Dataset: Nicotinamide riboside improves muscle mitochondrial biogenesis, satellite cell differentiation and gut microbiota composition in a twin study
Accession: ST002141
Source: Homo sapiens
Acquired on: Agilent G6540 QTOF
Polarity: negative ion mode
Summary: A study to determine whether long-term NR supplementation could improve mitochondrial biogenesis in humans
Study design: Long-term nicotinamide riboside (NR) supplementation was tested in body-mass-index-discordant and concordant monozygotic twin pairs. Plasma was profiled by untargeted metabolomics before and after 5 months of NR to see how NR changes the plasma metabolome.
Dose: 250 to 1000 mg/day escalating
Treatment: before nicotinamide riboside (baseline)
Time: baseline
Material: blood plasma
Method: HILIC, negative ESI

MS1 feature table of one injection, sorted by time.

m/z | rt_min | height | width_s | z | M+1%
648.998 | 3.47 | 1.4e3 | 58 | - | -
756.999 | 3.47 | 1.2e3 | 24 | - | -
788.999 | 3.47 | 1.1e3 | 19 | - | -
684.998 | 3.47 | 1.1e3 | 4 | - | -
523.001 | 3.48 | 1.6e3 | 7 | - | -
576.997 | 3.48 | 1.6e3 | 73 | - | -
538.994 | 3.48 | 1.5e3 | 9 | - | -
380.992 | 3.48 | 1.4e3 | 6 | - | -
781.004 | 3.48 | 1.3e3 | 20 | - | -
517.000 | 3.48 | 1.3e3 | 5 | - | -
432.998 | 3.49 | 1.7e3 | 9 | - | -
505.001 | 3.49 | 1.7e3 | 11 | - | -
240.990 | 3.49 | 1.5e3 | 23 | - | -
510.995 | 3.49 | 1.4e3 | 43 | - | -
787.000 | 3.49 | 1.3e3 | 17 | - | -
725.003 | 3.49 | 1.2e3 | 12 | - | -
420.995 | 3.50 | 1.5e3 | 39 | - | -
532.995 | 3.50 | 1.5e3 | 19 | - | -
558.997 | 3.50 | 1.4e3 | 25 | - | -
236.982 | 3.50 | 1.3e3 | 8 | - | -
682.997 | 3.50 | 1.3e3 | 9 | - | -
330.988 | 3.50 | 1.1e3 | 6 | - | -
821.002 | 3.50 | 1.1e3 | 19 | - | -
859.004 | 3.50 | 1.1e3 | 72 | - | -
801.005 | 3.50 | 1.1e3 | 14 | - | -
768.998 | 3.50 | 1.1e3 | 12 | - | -
269.055 | 3.51 | 1.1e3 | 6 | - | -
592.992 | 3.51 | 1.1e3 | 11 | - | -
322.993 | 3.53 | 1.5e3 | 8 | - | -
528.996 | 3.53 | 1.5e3 | 13 | - | -
410.993 | 3.53 | 1.5e3 | 41 | - | -
256.988 | 3.53 | 1.5e3 | 15 | - | -
639.001 | 3.53 | 1.3e3 | 9 | - | -
404.991 | 3.54 | 1.5e3 | 12 | - | -
490.998 | 3.54 | 1.5e3 | 6 | - | -
518.994 | 3.54 | 1.4e3 | 24 | - | -
474.989 | 3.54 | 1.2e3 | 4 | - | -
664.996 | 3.55 | 1.3e3 | 18 | - | -
600.997 | 3.56 | 1.6e3 | 23 | - | -
360.990 | 3.56 | 1.5e3 | 7 | - | -
296.995 | 3.56 | 1.3e3 | 48 | - | -
328.997 | 3.56 | 1.2e3 | 10 | - | -
677.001 | 3.56 | 1.1e3 | 10 | - | -
378.995 | 3.57 | 1.5e3 | 39 | - | -
504.997 | 3.57 | 1.5e3 | 12 | - | -
384.990 | 3.57 | 1.3e3 | 7 | - | -
703.000 | 3.57 | 1.2e3 | 59 | - | -
330.992 | 3.57 | 1.1e3 | 9 | - | -
446.995 | 3.58 | 1.5e3 | 3 | - | -
282.994 | 3.58 | 1.1e3 | 13 | - | -
482.995 | 3.59 | 1.7e3 | 26 | - | -
468.990 | 3.59 | 1.6e3 | 10 | - | -
552.992 | 3.59 | 1.5e3 | 11 | - | -
722.997 | 3.59 | 1.4e3 | 38 | - | -
684.998 | 3.59 | 1.3e3 | 29 | - | -
616.996 | 3.59 | 1.3e3 | 15 | - | -
292.987 | 3.59 | 1.2e3 | 9 | - | -
519.000 | 3.59 | 1.1e3 | 4 | - | -
476.996 | 3.60 | 1.4e3 | 17 | - | -
586.994 | 3.60 | 1.3e3 | 8 | - | -
414.995 | 3.60 | 1.2e3 | 4 | - | -
270.993 | 3.60 | 1.2e3 | 7 | - | -
124.991 | 3.60 | 1.2e3 | 4 | - | -
764.999 | 3.60 | 1.1e3 | 52 | - | -
266.993 | 3.60 | 1.1e3 | 11 | - | -
252.990 | 3.60 | 1.1e3 | 10 | - | -
187.038 | 3.61 | 1.6e3 | 6 | - | -
580.997 | 3.61 | 1.5e3 | 74 | - | -
370.999 | 3.61 | 1.5e3 | 8 | - | -
556.996 | 3.61 | 1.3e3 | 17 | - | -
470.995 | 3.62 | 1.6e3 | 22 | - | -
228.991 | 3.62 | 1.6e3 | 45 | - | -
534.995 | 3.62 | 1.6e3 | 62 | - | -
570.997 | 3.62 | 1.5e3 | 64 | - | -
480.999 | 3.62 | 1.5e3 | 7 | - | -
486.997 | 3.62 | 1.5e3 | 17 | - | -
294.988 | 3.62 | 1.5e3 | 4 | - | -
300.996 | 3.62 | 1.4e3 | 5 | - | -
524.992 | 3.62 | 1.2e3 | 6 | - | -
278.989 | 3.63 | 1.7e3 | 22 | - | -
498.997 | 3.63 | 1.7e3 | 13 | - | -
430.995 | 3.63 | 1.6e3 | 35 | - | -
636.998 | 3.63 | 1.5e3 | 21 | - | -
258.997 | 3.63 | 1.3e3 | 20 | - | -
197.808 | 3.63 | 1.2e3 | 17 | - | -
627.008 | 3.63 | 1.1e3 | 6 | - | -
270.987 | 3.63 | 1.1e3 | 12 | - | -
564.996 | 3.64 | 1.7e3 | 43 | - | -
592.999 | 3.64 | 1.5e3 | 5 | - | -
595.001 | 3.64 | 1.5e3 | 15 | - | -
623.000 | 3.64 | 1.3e3 | 6 | - | -
424.992 | 3.65 | 1.5e3 | 37 | - | -
460.997 | 3.65 | 1.3e3 | 9 | - | -
222.997 | 3.65 | 1.3e3 | 12 | - | -
650.996 | 3.66 | 1.4e3 | 42 | - | -
306.996 | 3.67 | 1.6e3 | 74 | - | -
446.996 | 3.67 | 1.5e3 | 20 | - | -
354.994 | 3.67 | 1.4e3 | 7 | - | -
558.991 | 3.67 | 1.4e3 | 18 | - | -
180.990 | 3.67 | 1.2e3 | 33 | - | -
877.004 | 3.67 | 1.0e3 | 13 | - | -
474.994 | 3.68 | 1.5e3 | 32 | - | -
320.993 | 3.69 | 1.7e3 | 65 | - | -
316.994 | 3.69 | 1.5e3 | 7 | - | -
412.993 | 3.69 | 1.4e3 | 27 | - | -
664.995 | 3.69 | 1.3e3 | 4 | - | -
610.997 | 3.69 | 1.3e3 | 24 | - | -
737.001 | 3.69 | 1.2e3 | 75 | - | -
793.002 | 3.69 | 1.2e3 | 48 | - | -
256.986 | 3.70 | 1.6e3 | 14 | - | -
544.997 | 3.70 | 1.4e3 | 9 | - | -
526.989 | 3.70 | 1.3e3 | 9 | - | -
330.997 | 3.70 | 1.1e3 | 4 | - | -
272.996 | 3.70 | 1.1e3 | 8 | - | -
723.010 | 3.70 | 1.0e3 | 6 | - | -
480.993 | 3.71 | 1.4e3 | 10 | - | -
801.007 | 3.71 | 1.1e3 | 6 | - | -
340.991 | 3.72 | 1.6e3 | 7 | - | -
612.993 | 3.72 | 1.5e3 | 4 | - | -
520.994 | 3.72 | 1.5e3 | 55 | - | -
357.055 | 3.72 | 1.4e3 | 5 | - | -
292.990 | 3.72 | 1.4e3 | 32 | - | -
528.992 | 3.72 | 1.4e3 | 5 | - | -
731.000 | 3.72 | 1.4e3 | 64 | - | -
688.996 | 3.72 | 1.3e3 | 4 | - | -
707.000 | 3.72 | 1.3e3 | 35 | - | -
280.990 | 3.72 | 1.3e3 | 28 | - | -
759.002 | 3.72 | 1.2e3 | 42 | - | -
394.990 | 3.73 | 1.4e3 | 11 | - | -
795.001 | 3.73 | 1.3e3 | 21 | - | -
665.003 | 3.73 | 1.3e3 | 15 | - | -
675.005 | 3.73 | 1.0e3 | 6 | - | -
322.994 | 3.74 | 1.6e3 | 9 | - | -
266.988 | 3.74 | 1.5e3 | 9 | - | -
622.999 | 3.74 | 1.5e3 | 15 | - | -
620.998 | 3.74 | 1.3e3 | 21 | - | -
682.997 | 3.74 | 1.2e3 | 26 | - | -
813.004 | 3.74 | 1.2e3 | 21 | - | -
328.993 | 3.74 | 1.2e3 | 4 | - | -
638.996 | 3.74 | 1.1e3 | 20 | - | -
370.995 | 3.75 | 1.7e3 | 4 | - | -
348.994 | 3.75 | 1.4e3 | 6 | - | -
442.997 | 3.75 | 1.3e3 | 5 | - | -
644.997 | 3.75 | 1.3e3 | 22 | - | -
751.002 | 3.75 | 1.2e3 | 59 | - | -
462.994 | 3.76 | 1.5e3 | 10 | - | -
372.996 | 3.76 | 1.5e3 | 11 | - | -
676.993 | 3.76 | 1.2e3 | 6 | - | -
362.995 | 3.76 | 1.1e3 | 7 | - | -
875.011 | 3.76 | 1.1e3 | 17 | - | -
594.995 | 3.77 | 1.4e3 | 13 | - | -
498.991 | 3.77 | 1.3e3 | 4 | - | -
290.990 | 3.77 | 1.1e3 | 2 | - | -
416.991 | 3.78 | 1.4e3 | 5 | - | -
652.996 | 3.78 | 1.3e3 | 31 | - | -
698.992 | 3.78 | 1.3e3 | 4 | - | -
578.996 | 3.78 | 1.2e3 | 20 | - | -
592.995 | 3.78 | 1.2e3 | 15 | - | -
298.993 | 3.78 | 1.1e3 | 5 | - | -
640.994 | 3.78 | 1.1e3 | 7 | - | -
168.990 | 3.78 | 1.0e3 | 29 | - | -
552.991 | 3.79 | 1.2e3 | 6 | - | -
779.005 | 3.79 | 1.2e3 | 28 | - | -
821.003 | 3.79 | 1.0e3 | 35 | - | -
438.995 | 3.80 | 1.8e3 | 57 | - | -
418.992 | 3.80 | 1.8e3 | 35 | - | -
342.989 | 3.80 | 1.5e3 | 21 | - | -
280.988 | 3.80 | 1.4e3 | 31 | - | -
322.998 | 3.80 | 1.4e3 | 4 | - | -
829.005 | 3.80 | 1.1e3 | 9 | - | -
538.991 | 3.80 | 1.1e3 | 7 | - | -
544.991 | 3.81 | 1.3e3 | 6 | - | -
524.998 | 3.81 | 1.2e3 | 20 | - | -
670.996 | 3.81 | 1.1e3 | 17 | - | -
694.992 | 3.81 | 1.1e3 | 7 | - | -
484.996 | 3.82 | 1.6e3 | 41 | - | -
398.995 | 3.82 | 1.4e3 | 29 | - | -
118.992 | 3.82 | 1.4e3 | 24 | - | -
701.000 | 3.82 | 1.3e3 | 38 | - | -
785.005 | 3.82 | 1.2e3 | 6 | - | -
800.997 | 3.82 | 1.1e3 | 9 | - | -
522.996 | 3.83 | 1.6e3 | 35 | - | -
366.992 | 3.83 | 1.4e3 | 13 | - | -
552.996 | 3.83 | 1.4e3 | 17 | - | -
520.997 | 3.83 | 1.3e3 | 9 | - | -
809.007 | 3.83 | 1.3e3 | 12 | - | -
474.999 | 3.83 | 1.1e3 | 7 | - | -
907.007 | 3.83 | 1.0e3 | 78 | - | -
488.994 | 3.84 | 1.7e3 | 43 | - | -
602.997 | 3.84 | 1.5e3 | 22 | - | -
681.006 | 3.84 | 1.3e3 | 5 | - | -
360.993 | 3.84 | 1.3e3 | 13 | - | -
789.003 | 3.84 | 1.0e3 | 13 | 1 | 59
632.997 | 3.85 | 1.5e3 | 44 | - | -
354.996 | 3.85 | 1.3e3 | 4 | - | -
286.986 | 3.85 | 1.2e3 | 8 | - | -
589.001 | 3.85 | 1.0e3 | 6 | - | -
454.997 | 3.86 | 1.7e3 | 35 | - | -
538.996 | 3.86 | 1.5e3 | 5 | - | -
364.993 | 3.86 | 1.4e3 | 27 | - | -
298.997 | 3.86 | 1.4e3 | 4 | - | -
747.005 | 3.86 | 1.1e3 | 12 | - | -
322.992 | 3.87 | 1.6e3 | 5 | - | -
612.992 | 3.87 | 1.5e3 | 6 | - | -
192.991 | 3.87 | 1.5e3 | 38 | - | -
216.992 | 3.87 | 1.2e3 | 16 | - | -
885.003 | 3.87 | 1.1e3 | 11 | - | -
236.983 | 3.88 | 1.5e3 | 7 | - | -
282.995 | 3.88 | 1.2e3 | 26 | - | -
827.005 | 3.88 | 1.2e3 | 39 | - | -
278.991 | 3.88 | 1.1e3 | 9 | - | -
328.995 | 3.88 | 1.0e3 | 12 | - | -
404.994 | 3.89 | 1.7e3 | 29 | - | -
504.998 | 3.89 | 1.7e3 | 13 | - | -
584.996 | 3.89 | 1.5e3 | 63 | - | -
500.999 | 3.89 | 1.3e3 | 4 | - | -
1033.992 | 3.89 | 1.3e3 | 59 | - | -
727.000 | 3.89 | 1.3e3 | 36 | - | -
808.996 | 3.89 | 1.3e3 | 7 | - | -
627.007 | 3.89 | 1.2e3 | 5 | 1 | 40
815.001 | 3.89 | 1.2e3 | 50 | - | -
811.003 | 3.89 | 1.1e3 | 53 | - | -
486.998 | 3.90 | 1.4e3 | 12 | - | -
794.997 | 3.90 | 1.2e3 | 28 | - | -
563.006 | 3.90 | 1.1e3 | 4 | - | -
759.008 | 3.90 | 1.1e3 | 6 | - | -
340.997 | 3.91 | 1.7e3 | 10 | - | -
482.992 | 3.91 | 1.7e3 | 6 | - | -
600.993 | 3.91 | 1.6e3 | 4 | - | -
394.993 | 3.91 | 1.4e3 | 8 | - | -
551.001 | 3.91 | 1.1e3 | 8 | - | -
252.991 | 3.91 | 1.1e3 | 6 | - | -
468.993 | 3.92 | 1.6e3 | 23 | - | -
444.991 | 3.92 | 1.6e3 | 37 | - | -
372.996 | 3.92 | 1.5e3 | 30 | - | -
638.997 | 3.92 | 1.3e3 | 42 | - | -
677.001 | 3.92 | 1.2e3 | 21 | - | -
770.999 | 3.92 | 1.1e3 | 45 | - | -
879.003 | 3.92 | 1.1e3 | 32 | - | -
776.996 | 3.92 | 1.0e3 | 10 | - | -
240.991 | 3.93 | 1.4e3 | 17 | - | -
806.999 | 3.93 | 1.2e3 | 40 | - | -
496.991 | 3.93 | 1.2e3 | 6 | - | -
640.996 | 3.94 | 1.3e3 | 39 | - | -
606.996 | 3.95 | 1.3e3 | 20 | - | -
492.997 | 3.95 | 1.3e3 | 38 | - | -
304.989 | 3.95 | 1.1e3 | 4 | - | -
933.007 | 3.95 | 1.1e3 | 28 | - | -
456.993 | 3.96 | 1.7e3 | 26 | - | -
460.997 | 3.96 | 1.4e3 | 18 | - | -
442.994 | 3.96 | 1.3e3 | 32 | - | -
647.002 | 3.96 | 1.3e3 | 6 | - | -
752.999 | 3.96 | 1.2e3 | 19 | - | -
284.990 | 3.96 | 1.1e3 | 6 | - | -
622.991 | 3.96 | 1.1e3 | 7 | - | -
504.995 | 3.97 | 1.6e3 | 6 | - | -
478.998 | 3.97 | 1.4e3 | 23 | - | -
624.996 | 3.97 | 1.2e3 | 7 | - | -
291.000 | 3.97 | 1.1e3 | 12 | - | -
931.013 | 3.97 | 1.0e3 | 16 | - | -
568.998 | 3.98 | 1.5e3 | 46 | - | -
446.991 | 3.98 | 1.3e3 | 13 | - | -
119.036 | 3.98 | 1.3e3 | 34 | - | -
566.997 | 3.99 | 1.7e3 | 34 | - | -
322.996 | 3.99 | 1.6e3 | 20 | - | -
334.988 | 3.99 | 1.5e3 | 7 | - | -
710.999 | 3.99 | 1.4e3 | 43 | - | -
362.989 | 3.99 | 1.4e3 | 13 | - | -
893.007 | 3.99 | 1.4e3 | 31 | - | -
608.996 | 3.99 | 1.4e3 | 50 | - | -
789.003 | 3.99 | 1.3e3 | 29 | - | -
428.994 | 3.99 | 1.3e3 | 50 | - | -
414.998 | 3.99 | 1.3e3 | 8 | - | -
470.991 | 3.99 | 1.3e3 | 6 | - | -
876.999 | 3.99 | 1.0e3 | 26 | - | -
394.986 | 4.00 | 1.8e3 | 18 | - | -
348.992 | 4.00 | 1.4e3 | 4 | - | -
743.002 | 4.00 | 1.4e3 | 49 | - | -
454.992 | 4.00 | 1.4e3 | 4 | - | -
674.998 | 4.00 | 1.2e3 | 16 | - | -
620.995 | 4.00 | 1.1e3 | 6 | - | -
869.003 | 4.00 | 1.1e3 | 35 | - | -
298.990 | 4.00 | 1.1e3 | 9 | - | -
923.005 | 4.00 | 1.0e3 | 18 | - | -
671.002 | 4.01 | 1.2e3 | 9 | - | -
544.986 | 4.01 | 1.2e3 | 6 | - | -
775.001 | 4.01 | 1.2e3 | 45 | - | -
593.003 | 4.01 | 1.1e3 | 7 | - | -
747.000 | 4.01 | 1.1e3 | 7 | - | -
787.000 | 4.01 | 1.0e3 | 6 | - | -
448.994 | 4.02 | 1.5e3 | 10 | - | -
250.993 | 4.02 | 1.4e3 | 15 | - | -
370.993 | 4.02 | 1.4e3 | 16 | - | -
414.993 | 4.02 | 1.3e3 | 24 | - | -
661.001 | 4.02 | 1.3e3 | 40 | - | -
526.996 | 4.02 | 1.3e3 | 24 | - | -
524.994 | 4.02 | 1.3e3 | 39 | - | -
777.003 | 4.02 | 1.3e3 | 38 | - | -
857.004 | 4.02 | 1.1e3 | 54 | - | -
113.989 | 4.02 | 1.0e3 | 37 | - | -
470.994 | 4.03 | 1.6e3 | 28 | - | -
744.999 | 4.03 | 1.4e3 | 17 | - | -
402.998 | 4.03 | 1.4e3 | 11 | - | -
506.994 | 4.03 | 1.3e3 | 28 | - | -
462.990 | 4.03 | 1.3e3 | 9 | - | -
602.995 | 4.03 | 1.3e3 | 32 | - | -
590.997 | 4.03 | 1.3e3 | 12 | - | -
258.999 | 4.03 | 1.2e3 | 12 | - | -
801.000 | 4.03 | 1.2e3 | 12 | - | -
835.003 | 4.03 | 1.1e3 | 23 | - | -
164.071 | 4.04 | 1.6e3 | 6 | - | -
256.988 | 4.04 | 1.5e3 | 22 | - | -
486.993 | 4.04 | 1.4e3 | 13 | - | -
623.002 | 4.04 | 1.4e3 | 4 | - | -
733.002 | 4.04 | 1.4e3 | 34 | - | -
512.997 | 4.04 | 1.3e3 | 68 | - | -
304.993 | 4.04 | 1.3e3 | 12 | - | -
817.002 | 4.04 | 1.2e3 | 69 | - | -
809.005 | 4.04 | 1.2e3 | 18 | - | -
609.003 | 4.04 | 1.2e3 | 7 | - | -
772.998 | 4.04 | 1.1e3 | 34 | - | -
757.003 | 4.04 | 1.1e3 | 32 | - | -
805.004 | 4.04 | 1.1e3 | 32 | - | -
839.002 | 4.04 | 1.1e3 | 18 | - | -
881.002 | 4.04 | 1.1e3 | 57 | - | -
354.995 | 4.04 | 1.0e3 | 5 | - | -
865.002 | 4.04 | 1.0e3 | 51 | - | -
771.004 | 4.04 | 1.0e3 | 36 | - | -
906.999 | 4.04 | 1.0e3 | 9 | - | -
540.994 | 4.05 | 1.7e3 | 75 | - | -
338.994 | 4.05 | 1.7e3 | 46 | - | -
240.992 | 4.05 | 1.6e3 | 14 | - | -
230.989 | 4.05 | 1.6e3 | 35 | - | -
434.992 | 4.05 | 1.5e3 | 18 | - | -
354.990 | 4.05 | 1.5e3 | 18 | - | -
420.996 | 4.05 | 1.5e3 | 13 | - | -
616.996 | 4.05 | 1.5e3 | 45 | - | -
336.988 | 4.05 | 1.5e3 | 15 | - | -
565.003 | 4.05 | 1.4e3 | 6 | - | -
556.994 | 4.05 | 1.3e3 | 37 | - | -
651.001 | 4.05 | 1.3e3 | 10 | - | -
701.000 | 4.05 | 1.2e3 | 24 | - | -
849.007 | 4.05 | 1.1e3 | 26 | - | -
993.008 | 4.05 | 1.1e3 | 29 | - | -
300.993 | 4.06 | 1.8e3 | 25 | - | -
586.999 | 4.06 | 1.6e3 | 50 | - | -
340.999 | 4.06 | 1.5e3 | 3 | - | -
783.000 | 4.06 | 1.2e3 | 40 | - | -
170.944 | 4.06 | 1.2e3 | 13 | - | -
316.990 | 4.08 | 1.5e3 | 11 | - | -
396.994 | 4.08 | 1.5e3 | 20 | - | -
338.998 | 4.08 | 1.4e3 | 7 | - | -
680.999 | 4.08 | 1.3e3 | 35 | - | -
715.000 | 4.08 | 1.3e3 | 65 | - | -
462.999 | 4.08 | 1.3e3 | 18 | - | -
812.999 | 4.08 | 1.3e3 | 39 | - | -
610.999 | 4.08 | 1.3e3 | 21 | - | -
689.000 | 4.08 | 1.3e3 | 60 | - | -
312.989 | 4.08 | 1.2e3 | 12 | - | -
901.003 | 4.08 | 1.0e3 | 26 | - | -
887.001 | 4.08 | 1.0e3 | 11 | - | -
506.999 | 4.09 | 1.6e3 | 7 | - | -
749.001 | 4.09 | 1.4e3 | 53 | - | -
763.001 | 4.09 | 1.4e3 | 46 | - | -
695.001 | 4.09 | 1.3e3 | 53 | - | -
827.002 | 4.09 | 1.1e3 | 36 | - | -
1052.991 | 4.09 | 1.0e3 | 8 | - | -
484.993 | 4.10 | 1.8e3 | 32 | - | -
618.999 | 4.10 | 1.6e3 | 61 | - | -
330.991 | 4.10 | 1.2e3 | 15 | - | -
660.998 | 4.10 | 1.1e3 | 30 | - | -
747.004 | 4.11 | 1.2e3 | 6 | - | -
452.994 | 4.12 | 1.7e3 | 34 | - | -
454.997 | 4.12 | 1.5e3 | 11 | - | -
505.002 | 4.12 | 1.4e3 | 6 | - | -
691.000 | 4.12 | 1.2e3 | 35 | - | -
741.000 | 4.12 | 1.2e3 | 16 | - | -
260.996 | 4.12 | 1.0e3 | 23 | - | -
362.992 | 4.13 | 1.6e3 | 12 | - | -
566.994 | 4.13 | 1.4e3 | 6 | - | -
647.000 | 4.13 | 1.3e3 | 32 | - | -
819.009 | 4.13 | 1.1e3 | 10 | - | -
829.008 | 4.13 | 1.1e3 | 13 | - | -
838.994 | 4.13 | 1.0e3 | 9 | - | -
394.990 | 4.14 | 1.8e3 | 20 | - | -
482.995 | 4.14 | 1.6e3 | 28 | - | -
601.000 | 4.14 | 1.5e3 | 20 | - | -
380.992 | 4.14 | 1.5e3 | 52 | - | -
694.989 | 4.14 | 1.3e3 | 6 | - | -
761.002 | 4.14 | 1.3e3 | 61 | - | -
799.005 | 4.14 | 1.2e3 | 32 | - | -
887.008 | 4.14 | 1.1e3 | 25 | - | -
458.992 | 4.15 | 1.7e3 | 32 | - | -
552.996 | 4.15 | 1.6e3 | 32 | - | -
444.993 | 4.15 | 1.6e3 | 5 | - | -
725.000 | 4.15 | 1.5e3 | 58 | - | -
582.997 | 4.15 | 1.5e3 | 28 | - | -
446.996 | 4.15 | 1.4e3 | 29 | - | -
644.994 | 4.15 | 1.4e3 | 48 | - | -
402.992 | 4.15 | 1.4e3 | 21 | - | -
